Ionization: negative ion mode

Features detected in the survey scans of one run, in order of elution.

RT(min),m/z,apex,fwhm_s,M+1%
17.40,164.837,4.0e1,25,-
17.40,798.614,3.4e1,4,-
17.40,851.628,2.4e1,5,-
17.40,747.473,1.6e1,4,-
17.41,914.662,6.9e1,8,-
17.41,937.658,5.6e1,4,-
17.41,939.670,5.3e1,5,72
17.41,925.232,3.0e1,3,-
17.41,615.442,2.6e1,4,-
17.42,452.353,5.9e1,3,37
17.42,920.692,4.7e1,4,-
17.42,791.587,4.1e1,3,-
17.42,957.648,3.4e1,2,-
17.42,779.625,3.1e1,3,-
17.42,172.829,2.8e1,9,-
17.42,168.837,2.7e1,12,-
17.42,936.645,2.6e1,4,-
17.43,921.657,6.3e1,3,-
17.43,938.674,3.3e1,6,-
17.43,806.595,3.2e1,9,-
17.43,1119.813,2.3e1,4,-
17.44,712.526,4.3e1,7,-
17.44,1080.777,3.0e1,11,-
17.44,793.622,3.0e1,5,-
17.44,120.898,1.3e1,5,-
17.45,977.680,3.4e1,3,-
17.45,994.721,3.1e1,3,-
17.45,339.197,1.9e1,3,-
17.45,948.687,2.6e1,4,-
17.45,293.181,2.1e1,7,-
17.45,731.496,1.9e1,3,-
17.46,719.536,3.9e1,6,-
17.46,483.340,2.9e1,3,-
17.46,992.724,2.6e1,7,-
17.47,700.513,5.3e1,2,-
17.47,627.454,4.7e1,5,-
17.47,437.343,4.6e1,6,-
17.47,957.682,4.2e1,3,-
17.47,574.434,3.7e1,5,-
17.47,765.608,2.5e1,4,-
